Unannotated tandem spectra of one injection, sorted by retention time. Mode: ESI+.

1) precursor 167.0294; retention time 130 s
149.1194; 999
131.1077; 262
149.0074; 138
152.8779; 137
149.0818; 124
125.0607; 88

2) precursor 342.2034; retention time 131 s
297.1544; 999
167.1014; 230
255.1941; 154
331.8523; 153
340.1456; 151
177.1095; 142
298.1537; 138
263.1483; 130
321.0338; 130
324.2073; 127
83.0182; 120
281.0068; 118
224.0495; 112
176.1265; 107
251.1344; 104
277.2199; 100
284.1030; 100
161.0031; 91

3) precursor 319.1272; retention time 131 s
171.0977; 999
261.1384; 347
299.1775; 313
271.0564; 225
129.0238; 211
262.1275; 176
188.1300; 165
274.1242; 159
247.1413; 142
159.1110; 117

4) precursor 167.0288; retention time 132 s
149.1167; 999
117.0870; 316
151.1250; 316
150.1208; 239
123.0436; 185

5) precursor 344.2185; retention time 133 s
327.2003; 999
133.0863; 175
140.0669; 169
328.2115; 142
342.2040; 130
89.0570; 85
241.1594; 67
221.1361; 53
131.0670; 45
195.1227; 44
265.1583; 40
325.1589; 40
141.0984; 39
201.1179; 38
202.0989; 38
297.1757; 37
228.1219; 35
298.1723; 32

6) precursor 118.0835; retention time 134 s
118.0867; 999
105.5148; 367
99.0999; 239

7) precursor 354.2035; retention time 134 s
204.1242; 999
160.0964; 653
143.1196; 257
309.1552; 253
132.1023; 250
293.1804; 239
220.1542; 232
310.1385; 232
197.1293; 228
175.0950; 221
248.1552; 193
202.1436; 189
352.1984; 178
187.9990; 171
311.1661; 168
285.1791; 161
235.0954; 61

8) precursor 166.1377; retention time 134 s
149.1191; 999
139.0368; 298
123.0451; 231
131.1031; 61

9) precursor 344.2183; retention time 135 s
327.2018; 999
133.0847; 265
328.2055; 161
177.1136; 88
239.1525; 55
221.1389; 44
140.0663; 38

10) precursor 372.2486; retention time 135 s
327.1988; 999
354.2150; 331
116.0660; 176
324.8780; 113
89.0613; 99
340.1835; 98
328.2101; 89
322.3683; 87
228.1174; 86
355.2086; 81
329.2011; 79
336.2099; 77
203.0893; 73
204.1423; 73
133.0832; 70
357.2023; 68
248.1500; 66
239.1294; 59

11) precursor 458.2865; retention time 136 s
458.2919; 999
377.2405; 126
140.0635; 117
182.1154; 103
314.1465; 97
182.0828; 92
89.0572; 91
114.0928; 84
132.0963; 84
396.2646; 81
380.0105; 72
404.2210; 70
220.1687; 67
167.0523; 61
455.2517; 61
422.1089; 57
413.2246; 48
417.1242; 40

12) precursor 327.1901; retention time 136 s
133.0856; 999
221.1336; 555
87.0597; 358
185.0365; 353
89.0591; 328
284.1810; 313
177.1232; 293
239.1446; 237
279.8380; 232
309.1282; 81

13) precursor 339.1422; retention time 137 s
210.1207; 999
195.0974; 726
294.1544; 547
257.1768; 339
192.0378; 198

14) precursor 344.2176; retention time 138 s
327.2022; 999
133.0879; 137
328.2065; 133
283.1706; 56
177.1128; 50
89.0600; 46
239.1580; 45
309.1835; 38

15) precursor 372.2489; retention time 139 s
327.2013; 999
328.2009; 154
354.2232; 137
164.9289; 99
209.1022; 89
133.0849; 68
263.1692; 57
357.1602; 57
327.9108; 38
337.1015; 36

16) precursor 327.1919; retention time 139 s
133.0859; 999
89.0607; 378
177.1087; 249
136.0826; 234
134.0939; 196
215.1411; 147
292.1481; 140
137.0634; 130
175.0973; 128
311.2149; 128
256.0356; 55
113.1339; 45

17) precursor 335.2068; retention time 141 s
187.1399; 999
317.2027; 851
205.1553; 456
206.1514; 439
152.0564; 411
257.1600; 372
193.0486; 355
188.1482; 344
317.2983; 308
300.1977; 304
188.0752; 272
319.2803; 272
261.0240; 260
188.1181; 188
268.9562; 76

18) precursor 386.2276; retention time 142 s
341.1809; 999
342.1783; 503
147.0627; 438
103.0379; 253
370.2414; 219
236.1239; 210
349.0856; 206
341.2551; 193
242.1070; 191
368.1920; 175
239.1498; 168
341.1454; 168
89.0626; 155
130.0849; 151
207.1190; 146
133.0835; 135
257.0449; 115
235.1138; 109

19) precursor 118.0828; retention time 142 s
118.0853; 999
91.0527; 167

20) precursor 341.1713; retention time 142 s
133.0860; 999
235.1157; 587
103.0371; 498
147.0662; 469
341.1748; 271
177.0871; 239
253.1281; 185
177.1154; 180
132.0751; 178
121.0815; 173
251.1485; 163
319.0681; 158
295.1869; 155
221.1312; 138
339.2505; 136
179.1071; 133
327.1958; 131
327.2320; 121

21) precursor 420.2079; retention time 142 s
171.1058; 999
166.0527; 781
402.2459; 579
270.1847; 571
143.0147; 504
418.1732; 437
375.2126; 378
229.1239; 336
264.1100; 294

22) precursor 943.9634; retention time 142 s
119.0872; 999
220.1420; 987
177.0879; 951
229.1251; 792
518.7751; 662
665.0612; 656
939.9952; 650
381.8995; 639
221.0950; 591
518.3009; 579
217.1519; 567
333.1808; 556
553.3228; 550
584.3275; 550
693.3854; 550
587.3266; 520
167.1034; 514
215.1366; 514

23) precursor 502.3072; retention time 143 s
308.2132; 999
396.2550; 690
97.0660; 611
132.1090; 604
270.1309; 510
463.6692; 510
228.1150; 438
381.1878; 431
381.8832; 402
396.1438; 352
310.8411; 330
440.2762; 259
199.1690; 252

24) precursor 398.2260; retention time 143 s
204.1207; 999
248.1532; 898
382.2080; 607
176.1330; 475
205.1649; 431
341.1003; 405
370.2436; 392
279.1460; 387
179.0464; 326
292.1623; 321
264.1735; 299
249.1446; 295
342.1815; 295
261.1353; 286
326.1961; 282
338.2241; 277
380.2310; 255
299.1326; 246

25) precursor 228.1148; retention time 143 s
192.9823; 999
210.9906; 678
146.9631; 384
141.0510; 187
163.9387; 172

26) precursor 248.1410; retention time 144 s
188.1280; 999
230.1358; 120
189.1282; 88
208.0950; 51
201.0488; 41
207.0701; 37
231.1041; 32
113.0633; 31
170.1146; 31

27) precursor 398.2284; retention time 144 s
248.1489; 999
160.9550; 426
220.1531; 411
283.1821; 403
396.2605; 392
292.1837; 377
183.1586; 361
160.1045; 334
316.0908; 334
188.1259; 319
197.9207; 304
274.9230; 296
204.1162; 288
352.2421; 288
173.0308; 261
236.0595; 257
330.8143; 242
211.1012; 234

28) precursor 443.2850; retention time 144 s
398.2375; 999
248.1531; 269
204.1215; 220
120.0805; 195
292.1807; 174
399.2630; 161
399.2364; 154
371.2794; 146
249.1612; 132
279.1096; 122
380.2644; 114
264.1050; 103
295.1476; 92
400.3584; 88
429.2322; 86
292.9525; 85
381.2657; 83
132.1012; 81

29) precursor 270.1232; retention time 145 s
214.1464; 999
113.1323; 591
251.1698; 483
230.9589; 425
246.0651; 425

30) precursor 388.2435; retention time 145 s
371.2276; 999
372.2278; 188
133.0852; 150
89.0596; 93
177.1119; 70
373.2377; 43

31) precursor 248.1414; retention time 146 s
188.1269; 999
189.1293; 224
206.1424; 202
166.0204; 170
231.1009; 168
230.1417; 162
124.0745; 152
204.1302; 133
207.0349; 125
190.1132; 42

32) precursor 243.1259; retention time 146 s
132.1003; 999
225.1106; 599
84.0430; 555
197.1296; 494
86.0966; 383
144.9892; 383
142.0493; 366
186.1140; 366
198.1308; 277
241.1402; 189
129.0559; 139

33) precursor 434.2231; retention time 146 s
259.1681; 999
228.1213; 988
285.0831; 732
392.0616; 732
197.1326; 697
406.2099; 697
218.1059; 639
329.7989; 581
372.2210; 534
394.1068; 534
387.1666; 476
415.2292; 302
328.9982; 290
329.2197; 256
208.9818; 232
209.7893; 232
379.0921; 186

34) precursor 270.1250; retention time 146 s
208.0522; 999
201.0715; 851
246.8957; 555
190.9541; 542

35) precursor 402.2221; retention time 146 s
385.2104; 999
133.0867; 276
386.2156; 235
103.0391; 204
89.0649; 150
235.1178; 150
204.1453; 120
265.1684; 116
226.1116; 103
339.2018; 96
384.2137; 91
322.1110; 89
164.9350; 88
221.1345; 83
228.9293; 74
387.2118; 73
191.0930; 69
130.0815; 65

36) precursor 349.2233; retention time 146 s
219.1693; 999
331.2219; 752
202.1457; 477
201.1597; 465
330.0371; 448
347.6962; 436
189.1363; 399
272.1616; 366
303.1517; 337
209.8951; 304
190.0281; 300
152.1002; 296
206.1391; 288
262.1042; 234
136.0773; 222
184.1288; 173
332.2295; 156
228.1157; 45

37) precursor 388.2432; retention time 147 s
371.2268; 999
372.2285; 193
133.0858; 98
177.1130; 84
221.1443; 46
89.0606; 39
373.2348; 36

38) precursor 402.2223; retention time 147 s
385.2114; 999
386.2247; 340
103.0385; 289
367.1898; 260
133.0900; 251
119.0902; 242
188.0703; 220
133.0620; 178
386.1525; 175
191.0874; 164
297.1512; 155
312.9422; 155
177.1097; 140
384.1653; 120
358.9107; 116
292.1650; 102
173.1230; 100
367.2168; 98

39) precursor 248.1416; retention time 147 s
188.1303; 999
154.1010; 389
176.0753; 178
212.1201; 51

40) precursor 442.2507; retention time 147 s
292.1733; 999
398.2345; 740
248.1490; 627
204.1211; 564
434.2386; 455
116.0725; 443
438.2140; 329
140.0681; 321
319.1765; 309
294.7997; 302
178.0620; 298
226.1206; 274
199.9768; 270
293.1836; 247
328.0496; 227
390.7437; 223
424.2684; 223
213.0729; 215

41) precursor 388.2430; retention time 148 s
371.2275; 999
372.2317; 156
133.0869; 103
177.1118; 62
221.1387; 47
89.0598; 38
373.2287; 32

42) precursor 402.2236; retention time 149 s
385.2054; 999
133.0869; 217
386.2224; 217
177.1103; 202
115.9604; 151
297.1513; 117
120.0842; 108
400.1938; 107
367.2141; 104
261.9763; 103
343.0347; 103
339.2040; 100
175.0872; 99
131.0701; 93
339.1638; 88
367.1847; 77
313.2185; 73
280.1641; 68

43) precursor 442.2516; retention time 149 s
398.2404; 999
204.1227; 707
280.1297; 263
351.7115; 260
414.2781; 260
248.1517; 247
400.2514; 244
174.1229; 234
440.1898; 231
205.1265; 223
381.2391; 215
380.2470; 199
292.1698; 194
283.1733; 191
160.0951; 189
247.0800; 186
336.2024; 181
307.1400; 170

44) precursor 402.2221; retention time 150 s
385.2066; 999
386.2129; 142
177.1109; 117
387.2189; 115
103.0396; 112
131.0755; 102
87.0450; 70
133.0793; 68
361.9992; 66
133.0446; 62
150.0561; 59
228.1223; 58
171.1261; 57
267.1645; 56
363.1876; 51
178.1104; 49
368.2037; 46
201.0850; 45

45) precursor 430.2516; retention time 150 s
385.2089; 999
228.1201; 615
226.1066; 194
386.2195; 177
129.1029; 172
133.0995; 172
174.1194; 170
252.1490; 161
417.0270; 155
412.2526; 152
367.1933; 137
394.2372; 121
319.0352; 119
398.2324; 117
352.2132; 102
209.0155; 100
235.1202; 91
175.1185; 86

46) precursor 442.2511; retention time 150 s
336.2086; 999
248.1490; 663
414.2679; 610
292.1798; 521
398.2377; 509
204.1217; 455
380.2214; 385
160.0943; 337
176.1239; 326
424.2464; 309
337.2054; 258
440.2456; 225
398.1230; 205
408.1097; 205
133.0894; 202
400.7906; 185
186.1672; 182
341.2319; 180

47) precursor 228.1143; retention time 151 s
145.9388; 999
169.0847; 841
163.1213; 833
119.1260; 666

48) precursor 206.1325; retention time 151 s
188.1292; 999
170.1220; 484
188.1556; 334
103.0769; 254

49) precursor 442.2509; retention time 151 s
292.1765; 999
248.1476; 747
204.1221; 482
336.2054; 425
398.2516; 370
160.0952; 337
161.0996; 249
264.1739; 230
295.1439; 223
220.1575; 216
323.2198; 206
161.0853; 204
248.1859; 197
344.2074; 195
314.1722; 192
414.2731; 190
205.1324; 188
248.1100; 188

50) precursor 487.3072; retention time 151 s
442.2667; 999
248.1498; 432
443.2713; 263
204.1237; 173
292.1718; 151
414.9612; 149
371.1960; 126
278.0027; 105
325.9480; 97
485.5914; 77
316.2127; 73
336.1985; 73
260.1629; 72
336.2515; 72
444.2662; 70
130.0602; 69
424.2670; 62
351.1300; 60

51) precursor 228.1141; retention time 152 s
228.1172; 999
113.0583; 115
181.9335; 102
149.0109; 82
187.9810; 76

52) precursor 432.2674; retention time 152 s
415.2527; 999
416.2579; 284
133.0852; 269
228.1203; 211
89.0622; 99
417.2485; 75
229.1205; 67
331.2133; 60
371.2376; 59
144.1174; 58
397.2445; 56
265.1620; 53
413.2070; 52
283.1807; 51
340.8208; 50
430.7177; 50
177.1088; 47
249.1603; 47

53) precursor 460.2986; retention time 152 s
415.2522; 999
442.2605; 939
248.1474; 445
228.1206; 402
351.2079; 360
443.2629; 360
413.2692; 339
207.8970; 307
244.8765; 300
220.1542; 279
451.2270; 279
204.1379; 275
204.1147; 268
160.0947; 261
159.0913; 258
219.1261; 254
257.1141; 233
176.1276; 229

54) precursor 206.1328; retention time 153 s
102.0522; 999
188.1269; 693
170.1187; 408
163.9405; 315
189.1248; 306
190.1195; 306
187.1511; 115

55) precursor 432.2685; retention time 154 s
415.2536; 999
133.0853; 196
416.2562; 170
177.1104; 91
228.1197; 72
221.1388; 57
89.0574; 50
417.2587; 37

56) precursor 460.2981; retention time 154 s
415.2529; 999
442.2659; 357
133.0861; 343
416.2600; 342
228.1207; 174
177.1089; 147
381.2056; 125
443.2685; 123
371.2340; 114
265.1702; 111
417.2533; 107
262.1677; 102
158.1215; 99
242.1091; 95
199.1738; 91
309.1900; 90
454.8831; 88
413.1689; 85

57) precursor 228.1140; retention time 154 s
165.1688; 999
205.0923; 610
186.9528; 531
209.9970; 452

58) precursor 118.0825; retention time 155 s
118.0858; 999
117.1013; 201
117.0615; 162

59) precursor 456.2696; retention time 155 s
262.1598; 999
306.1883; 841
174.1110; 533
218.1368; 516
438.2411; 342
442.2606; 330
350.2246; 318
438.2649; 295
453.7656; 288
263.1669; 278
394.2394; 205
414.2799; 200
439.2628; 196
453.2094; 196
454.2132; 191
435.9997; 184
256.1415; 179
219.1711; 174

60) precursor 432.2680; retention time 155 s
415.2528; 999
416.2589; 212
133.0861; 177
177.1124; 79
89.0604; 58
134.0883; 35

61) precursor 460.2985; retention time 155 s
415.2554; 999
177.1124; 168
133.0847; 120
416.2500; 71
178.1161; 69
283.1794; 56
218.1399; 54
163.1011; 53
397.1968; 46
256.1091; 41
442.2627; 41
95.0830; 39
395.7035; 38
91.0765; 35
415.3431; 35
264.1716; 34
134.0849; 33
291.1581; 33

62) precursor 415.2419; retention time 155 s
133.0854; 999
177.1112; 574
89.0597; 478
221.1406; 226
283.1781; 166
90.0617; 88
134.0913; 81
309.1772; 80
327.1961; 79
222.1798; 74
135.0978; 69
309.1995; 69
303.8662; 64
233.0430; 61
239.1475; 58
371.2282; 58
175.0954; 56
229.1166; 53

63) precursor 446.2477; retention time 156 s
429.2357; 999
177.1137; 655
411.2008; 275
443.7693; 255
348.1301; 247
431.2326; 235
380.1980; 232
137.0783; 224
307.1747; 219
322.1718; 212
283.1723; 204
234.0147; 196
266.1675; 196
384.8585; 184
228.1346; 173
383.2288; 150
175.0708; 133
217.1350; 130

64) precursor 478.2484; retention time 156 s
399.7578; 999
379.2112; 846
305.1554; 754
476.3045; 713
326.9870; 672
261.1286; 591
239.1427; 550
415.2589; 540
341.2216; 530
228.1036; 489
436.0176; 377
453.2498; 336
225.0810; 316
313.3199; 306
273.8060; 245
476.4283; 214
418.0527; 132

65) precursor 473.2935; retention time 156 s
218.1378; 999
456.2797; 944
262.1600; 647
174.1092; 628
429.2241; 440
97.0848; 356
306.1975; 331
232.1536; 312
147.0706; 309
349.9243; 298
247.9611; 294
129.0541; 291
103.0439; 287
471.2604; 287
129.1041; 251
130.0885; 243
225.1138; 243
264.1583; 236

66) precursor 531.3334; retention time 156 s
486.2926; 999
248.1496; 436
204.1246; 314
292.1723; 282
487.2997; 243
336.2020; 186
160.0933; 149
516.3107; 143
488.2893; 122
528.0513; 119
244.9625; 109
380.2302; 108
424.2435; 98
496.2743; 95
215.1263; 86
391.1729; 86
325.1599; 84
374.1104; 83

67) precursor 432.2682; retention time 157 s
415.2541; 999
416.2581; 271
133.0862; 178
177.1130; 104
228.1247; 62
221.1361; 46
309.1895; 43
417.2544; 40
327.2069; 36
371.2225; 34

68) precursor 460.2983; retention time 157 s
415.2521; 999
442.2659; 322
133.0860; 311
416.2553; 168
177.1133; 141
443.2658; 107
192.0540; 82
191.0874; 78
253.0900; 77
229.1238; 68
120.0768; 65
311.1346; 63
418.1958; 57
442.1839; 56
442.3102; 52
353.2368; 50
226.1189; 49
443.2195; 49

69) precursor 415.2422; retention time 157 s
133.0845; 999
89.0591; 941
371.2367; 563
178.1255; 400
179.1132; 347
309.1895; 335
353.2226; 326
239.1472; 314
228.1288; 311
409.9051; 295
195.1221; 268
328.2064; 237
134.1416; 231
187.8960; 228
214.0416; 215
177.1073; 212
373.2275; 209
221.1329; 194

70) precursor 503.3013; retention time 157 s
486.2916; 999
487.2956; 311
204.1219; 203
248.1489; 197
336.1991; 164
292.1776; 163
380.2324; 79
501.2928; 69
218.1366; 63
160.0930; 55
458.2933; 48
226.1066; 41
488.3039; 41
205.1342; 38
468.2867; 38
424.2484; 36
262.1868; 33
249.1503; 32

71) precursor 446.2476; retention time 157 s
429.2361; 999
430.2387; 421
103.0378; 313
177.1098; 187
131.0723; 154
147.0636; 129
133.0905; 124
235.1190; 117
431.2463; 115
89.0573; 103
163.0929; 79
237.1273; 78
176.1070; 71
232.0343; 66
367.1855; 65
385.2208; 65
444.1921; 65
411.2462; 64

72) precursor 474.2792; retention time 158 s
429.2295; 999
103.0403; 275
456.2746; 253
276.8955; 250
285.1515; 248
262.1769; 236
393.2331; 233
385.2038; 214
468.7369; 214
117.0880; 207
136.9129; 202
280.8997; 202
133.0842; 194
430.2365; 194
440.2685; 192
298.1535; 180
170.0434; 177
194.9337; 175

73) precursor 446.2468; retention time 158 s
429.2301; 999
430.2339; 224
103.0396; 197
430.3823; 88
221.1276; 76
228.1094; 70
428.2589; 68
426.7320; 66
131.0720; 64
438.2204; 64
175.1073; 62
134.0748; 57
235.1166; 56
429.1528; 55
413.2393; 54
297.1506; 53
263.1514; 53
226.1093; 52

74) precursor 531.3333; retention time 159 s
486.2971; 999
516.3001; 319
528.5262; 266
459.3075; 260
204.1219; 246
487.2856; 210
364.7486; 200
478.1404; 173
323.1848; 170
336.2105; 168
497.2968; 143
205.1230; 134
309.1917; 132
220.1579; 128
226.1049; 123
414.2719; 121
352.9688; 118
120.0787; 116

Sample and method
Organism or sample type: Homo sapiens
Mass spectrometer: maXis
Preparation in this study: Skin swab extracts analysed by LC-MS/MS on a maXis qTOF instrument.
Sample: material: skin swab extract
Dataset: skin swabs
